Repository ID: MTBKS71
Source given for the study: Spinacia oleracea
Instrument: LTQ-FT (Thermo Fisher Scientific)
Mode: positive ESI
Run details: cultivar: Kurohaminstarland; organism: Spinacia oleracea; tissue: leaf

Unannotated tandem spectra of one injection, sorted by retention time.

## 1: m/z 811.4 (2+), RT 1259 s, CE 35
{"mz": [665.8, 666.4, 679.7, 680.4, 722.6, 736.5, 737.5, 788.1, 1164.5, 1165.5], "int": [11, 14, 34, 51, 18, 100, 20, 19, 21, 16]}

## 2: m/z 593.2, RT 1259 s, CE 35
{"mz": [264.0, 313.3, 332.4, 349.1, 381.2, 473.2, 478.9, 525.2, 576.3, 579.8], "int": [13, 16, 19, 31, 100, 60, 23, 18, 18, 30]}

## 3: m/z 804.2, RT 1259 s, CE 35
{"mz": [332.4, 333.2, 347.1, 348.2, 659.1, 672.8, 673.5, 715.6, 729.6, 785.8], "int": [27, 24, 85, 100, 25, 51, 26, 26, 75, 24]}

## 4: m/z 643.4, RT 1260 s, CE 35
{"mz": [287.8, 427.2, 450.5, 537.0, 587.4, 599.7, 617.7, 623.8, 625.3, 628.1], "int": [15, 13, 14, 13, 43, 36, 25, 22, 100, 16]}

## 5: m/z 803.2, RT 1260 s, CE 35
{"mz": [332.0, 347.2, 389.1, 509.1, 641.1, 659.1, 670.6, 672.9, 715.3, 729.2], "int": [17, 100, 16, 6, 8, 5, 9, 10, 4, 10]}

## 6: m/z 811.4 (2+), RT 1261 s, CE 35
{"mz": [666.1, 680.0, 680.9, 722.6, 736.5, 737.4, 788.1, 1164.5, 1165.5, 1221.5], "int": [21, 64, 14, 19, 100, 16, 19, 20, 15, 10]}

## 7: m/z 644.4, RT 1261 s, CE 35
{"mz": [284.2, 331.0, 421.1, 447.0, 479.3, 513.9, 525.1, 587.4, 600.0, 626.2], "int": [30, 30, 31, 31, 39, 42, 36, 36, 64, 100]}

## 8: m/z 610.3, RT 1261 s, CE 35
{"mz": [195.1, 365.2, 368.2, 397.2, 398.2, 436.1, 448.2, 449.3, 577.3, 578.3], "int": [18, 14, 12, 100, 21, 12, 95, 22, 23, 10]}

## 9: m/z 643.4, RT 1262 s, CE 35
{"mz": [230.4, 426.9, 434.3, 463.3, 555.0, 571.1, 590.4, 615.3, 624.6, 625.5], "int": [31, 45, 40, 25, 39, 50, 48, 26, 29, 100]}

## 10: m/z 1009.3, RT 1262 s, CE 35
{"mz": [339.1, 347.2, 389.2, 501.0, 677.5, 806.0, 847.1, 942.7, 944.3, 987.3], "int": [38, 100, 24, 43, 28, 36, 33, 25, 27, 43]}

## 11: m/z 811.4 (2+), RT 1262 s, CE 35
{"mz": [666.1, 679.8, 680.4, 722.6, 736.3, 737.0, 788.1, 1164.4, 1165.4, 1221.4], "int": [35, 68, 54, 30, 100, 99, 25, 38, 26, 17]}

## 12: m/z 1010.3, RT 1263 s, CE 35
{"mz": [331.1, 831.4, 847.4, 908.0, 965.5, 968.9, 974.2, 975.8, 985.7, 992.7], "int": [29, 25, 21, 100, 33, 44, 25, 27, 33, 32]}

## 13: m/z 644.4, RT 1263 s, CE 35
{"mz": [229.0, 268.0, 409.4, 450.3, 475.9, 479.4, 482.3, 563.5, 612.7, 617.1], "int": [42, 55, 42, 96, 81, 40, 70, 100, 39, 34]}

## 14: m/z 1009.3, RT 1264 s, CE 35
{"mz": [332.2, 339.3, 347.1, 389.2, 500.9, 545.2, 846.5, 925.7, 942.2, 979.9], "int": [42, 30, 100, 43, 72, 30, 36, 26, 28, 46]}

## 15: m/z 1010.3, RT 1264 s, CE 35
{"mz": [339.2, 347.2, 363.4, 462.3, 501.9, 667.3, 702.6, 912.9, 951.9, 966.2], "int": [46, 70, 46, 36, 58, 46, 41, 100, 59, 57]}

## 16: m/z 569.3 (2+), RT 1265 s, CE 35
{"mz": [260.1, 373.1, 444.3, 519.2, 551.9, 618.3, 619.2, 765.3, 878.4, 961.3], "int": [51, 30, 14, 32, 21, 28, 25, 83, 100, 25]}

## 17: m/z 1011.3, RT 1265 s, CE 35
{"mz": [491.0, 552.9, 725.1, 800.7, 865.4, 867.3, 893.4, 946.1, 963.6, 994.4], "int": [37, 49, 26, 63, 70, 38, 78, 29, 100, 33]}

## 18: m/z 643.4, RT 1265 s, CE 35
{"mz": [286.4, 372.3, 412.6, 449.8, 467.2, 478.2, 480.2, 481.8, 516.2, 625.3], "int": [29, 55, 55, 55, 80, 36, 35, 38, 100, 49]}

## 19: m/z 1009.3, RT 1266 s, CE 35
{"mz": [317.2, 332.2, 339.1, 347.2, 389.2, 500.9, 509.2, 738.6, 771.4, 847.0], "int": [17, 28, 20, 100, 31, 26, 40, 15, 15, 22]}

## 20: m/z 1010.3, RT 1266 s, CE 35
{"mz": [347.0, 538.3, 546.5, 677.2, 766.5, 859.7, 905.9, 948.4, 990.3, 992.5], "int": [91, 86, 57, 63, 93, 82, 64, 52, 100, 63]}

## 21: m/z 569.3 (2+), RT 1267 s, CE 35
{"mz": [260.1, 373.1, 444.2, 519.3, 551.7, 618.4, 619.4, 765.3, 878.3, 961.4], "int": [54, 28, 23, 34, 25, 45, 22, 83, 100, 23]}

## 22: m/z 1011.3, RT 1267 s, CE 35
{"mz": [886.0, 965.5, 978.8, 980.7, 981.4, 982.1, 986.9, 988.1, 990.5, 994.6], "int": [21, 22, 22, 100, 24, 19, 32, 34, 42, 37]}

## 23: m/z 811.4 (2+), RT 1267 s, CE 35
{"mz": [666.1, 680.1, 681.0, 722.6, 736.3, 737.0, 788.5, 793.2, 1164.5, 1165.5], "int": [38, 100, 15, 26, 73, 91, 15, 13, 31, 24]}

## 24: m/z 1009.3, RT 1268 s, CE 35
{"mz": [347.1, 500.6, 932.7, 948.0, 956.7, 966.7, 976.4, 983.8, 990.9, 992.0], "int": [45, 18, 100, 29, 17, 30, 27, 38, 24, 29]}

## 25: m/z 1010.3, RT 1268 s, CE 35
{"mz": [449.4, 542.3, 599.5, 634.4, 827.0, 846.1, 943.1, 969.2, 975.1, 992.5], "int": [52, 36, 99, 32, 35, 100, 47, 67, 35, 54]}

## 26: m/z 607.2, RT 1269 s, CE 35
{"mz": [363.2, 395.2, 574.9], "int": [11, 100, 2]}

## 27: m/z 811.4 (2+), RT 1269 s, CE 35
{"mz": [666.1, 680.1, 681.0, 723.0, 736.6, 737.4, 788.0, 1164.5, 1165.5, 1221.5], "int": [22, 66, 11, 13, 100, 17, 16, 19, 14, 11]}

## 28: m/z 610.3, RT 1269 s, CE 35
{"mz": [195.1, 236.1, 365.2, 368.2, 397.2, 398.3, 436.0, 448.2, 449.2, 577.2], "int": [17, 9, 14, 11, 99, 22, 14, 100, 21, 24]}

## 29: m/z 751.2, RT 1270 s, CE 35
{"mz": [311.1, 323.2, 325.2, 335.1, 347.3, 401.2, 505.0, 523.0, 541.0, 559.1], "int": [41, 82, 73, 17, 16, 25, 17, 25, 30, 100]}

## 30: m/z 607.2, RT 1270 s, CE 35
{"mz": [363.2, 395.2, 396.2, 575.1], "int": [10, 100, 3, 4]}

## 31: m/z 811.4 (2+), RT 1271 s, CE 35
{"mz": [666.0, 679.8, 680.5, 722.6, 736.5, 737.4, 788.1, 1164.5, 1165.5, 1221.5], "int": [21, 37, 34, 15, 100, 21, 16, 18, 14, 11]}

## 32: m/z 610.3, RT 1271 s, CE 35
{"mz": [195.1, 236.2, 365.2, 368.3, 397.2, 398.2, 436.1, 448.2, 449.3, 577.2], "int": [17, 9, 14, 10, 94, 24, 12, 100, 21, 23]}

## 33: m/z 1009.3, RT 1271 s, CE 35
{"mz": [786.5, 877.2, 886.6, 940.7, 951.0, 964.3, 981.8, 990.0, 991.1, 992.0], "int": [32, 49, 36, 47, 58, 41, 100, 36, 30, 40]}

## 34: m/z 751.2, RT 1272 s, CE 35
{"mz": [311.2, 323.2, 325.2, 335.1, 347.1, 401.3, 505.1, 523.1, 541.0, 559.1], "int": [55, 100, 49, 23, 24, 38, 31, 60, 40, 89]}

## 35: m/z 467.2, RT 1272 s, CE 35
{"mz": [149.2, 189.1, 207.1, 224.9, 291.2, 329.2, 337.2, 437.1, 448.5, 457.6], "int": [17, 16, 100, 17, 27, 13, 40, 16, 33, 23]}

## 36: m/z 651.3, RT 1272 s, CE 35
{"mz": [399.2, 425.4, 457.2, 488.9, 590.8, 615.2, 616.1, 619.2, 632.0, 634.2], "int": [12, 13, 73, 9, 16, 16, 10, 100, 11, 16]}

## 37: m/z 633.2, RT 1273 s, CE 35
{"mz": [191.1, 209.2, 371.0, 389.2, 458.4, 542.3, 553.8, 592.7, 608.2, 615.0], "int": [11, 100, 6, 6, 13, 6, 8, 12, 7, 29]}

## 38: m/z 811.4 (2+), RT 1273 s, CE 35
{"mz": [666.1, 680.0, 681.0, 722.3, 723.1, 736.5, 737.4, 1164.5, 1165.5, 1221.5], "int": [25, 71, 11, 12, 12, 100, 19, 21, 15, 11]}

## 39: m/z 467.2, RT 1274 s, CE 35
{"mz": [149.0, 189.3, 207.1, 224.8, 273.2, 337.2, 406.8, 436.0, 448.4, 458.2], "int": [14, 20, 100, 52, 12, 15, 11, 15, 17, 11]}

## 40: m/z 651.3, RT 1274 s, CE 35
{"mz": [373.0, 383.2, 399.2, 443.3, 457.2, 461.2, 601.2, 619.1, 633.1, 633.9], "int": [16, 16, 32, 16, 100, 16, 18, 65, 30, 23]}

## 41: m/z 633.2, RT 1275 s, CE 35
{"mz": [209.2, 281.2, 438.4, 522.3, 560.1, 566.0, 579.2, 614.3, 615.2, 618.2], "int": [100, 6, 4, 5, 10, 9, 8, 16, 26, 4]}

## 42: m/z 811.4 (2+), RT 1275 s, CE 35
{"mz": [666.1, 679.8, 680.5, 722.6, 736.6, 737.5, 788.0, 1164.5, 1165.4, 1221.5], "int": [26, 42, 42, 17, 100, 16, 17, 20, 15, 9]}

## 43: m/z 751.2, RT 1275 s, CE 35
{"mz": [311.1, 323.2, 325.3, 523.0, 558.9, 683.4, 707.3, 709.1, 723.8, 733.0], "int": [100, 58, 21, 25, 24, 25, 24, 18, 22, 33]}

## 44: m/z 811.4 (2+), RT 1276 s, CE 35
{"mz": [665.8, 666.5, 680.1, 681.0, 722.6, 736.2, 737.0, 788.5, 1164.5, 1165.5], "int": [17, 19, 100, 18, 25, 81, 88, 17, 29, 23]}

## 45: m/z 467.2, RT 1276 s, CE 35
{"mz": [147.1, 149.3, 207.3, 224.8, 273.2, 285.2, 338.4, 346.4, 448.2, 449.2], "int": [17, 27, 100, 52, 54, 18, 17, 20, 53, 29]}

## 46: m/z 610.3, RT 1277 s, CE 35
{"mz": [195.2, 236.2, 365.3, 368.2, 397.3, 398.3, 436.1, 448.2, 449.2, 577.2], "int": [18, 9, 14, 12, 98, 23, 13, 100, 23, 24]}

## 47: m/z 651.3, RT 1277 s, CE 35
{"mz": [292.2, 425.1, 457.2, 475.3, 539.7, 559.1, 616.8, 619.3, 627.4, 632.8], "int": [35, 31, 53, 33, 14, 19, 29, 100, 35, 14]}

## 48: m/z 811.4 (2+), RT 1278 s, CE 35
{"mz": [666.1, 680.0, 680.8, 722.6, 736.6, 737.4, 788.1, 1164.5, 1165.5, 1221.5], "int": [22, 61, 11, 17, 100, 14, 14, 18, 13, 10]}

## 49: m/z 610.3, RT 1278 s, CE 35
{"mz": [195.2, 236.1, 365.3, 368.2, 397.2, 398.3, 436.1, 448.2, 449.2, 577.2], "int": [16, 9, 12, 11, 93, 23, 13, 100, 24, 24]}

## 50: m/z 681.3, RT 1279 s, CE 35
{"mz": [333.5, 468.3, 515.4, 563.2, 567.2, 619.3, 638.3, 652.7, 663.2, 667.0], "int": [49, 39, 56, 73, 40, 55, 61, 42, 72, 100]}

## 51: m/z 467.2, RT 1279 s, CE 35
{"mz": [206.9, 224.8, 285.0, 325.7, 399.1, 422.3, 430.3, 448.2, 449.1, 457.8], "int": [69, 67, 65, 47, 47, 45, 64, 72, 73, 100]}

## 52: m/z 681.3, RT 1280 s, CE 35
{"mz": [308.2, 405.5, 505.3, 511.3, 534.3, 629.7, 636.8, 658.8, 663.0, 663.7], "int": [50, 38, 60, 28, 33, 34, 37, 36, 100, 35]}

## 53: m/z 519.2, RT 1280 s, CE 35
{"mz": [233.3, 251.0, 309.0, 325.1, 343.3, 344.2, 345.3, 427.3, 501.0, 510.4], "int": [28, 17, 13, 37, 100, 26, 13, 11, 34, 10]}

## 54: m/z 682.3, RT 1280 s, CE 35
{"mz": [344.3, 359.0, 552.7, 559.3, 568.1, 638.9, 654.4, 655.4, 657.7, 664.2], "int": [34, 55, 32, 43, 83, 48, 36, 31, 46, 100]}

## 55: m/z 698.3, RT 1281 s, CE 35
{"mz": [373.0, 426.9, 519.1, 536.2, 583.2, 638.1, 671.5, 680.9, 683.0, 684.7], "int": [33, 29, 50, 35, 100, 47, 49, 80, 65, 30]}

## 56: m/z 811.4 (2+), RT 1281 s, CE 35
{"mz": [666.0, 679.8, 680.5, 722.6, 736.6, 737.4, 788.1, 1164.4, 1165.5, 1222.5], "int": [22, 26, 53, 16, 100, 22, 11, 15, 15, 9]}

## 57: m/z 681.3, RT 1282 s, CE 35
{"mz": [337.3, 492.0, 566.4, 567.3, 583.1, 645.3, 663.2, 664.4, 666.4, 667.0], "int": [63, 41, 38, 52, 36, 39, 80, 100, 92, 34]}

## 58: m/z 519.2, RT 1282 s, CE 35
{"mz": [243.0, 251.2, 307.2, 325.2, 343.2, 344.2, 447.3, 482.5, 483.1, 501.1], "int": [7, 9, 11, 58, 100, 27, 23, 9, 25, 52]}

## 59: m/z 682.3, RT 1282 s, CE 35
{"mz": [204.5, 344.1, 373.0, 511.4, 520.2, 608.4, 617.7, 628.0, 657.1, 667.7], "int": [49, 41, 67, 40, 100, 51, 48, 58, 34, 35]}

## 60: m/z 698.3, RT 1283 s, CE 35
{"mz": [267.2, 285.3, 363.2, 522.0, 599.6, 637.9, 649.2, 666.4, 680.2, 681.0], "int": [27, 31, 25, 29, 48, 64, 75, 26, 53, 100]}
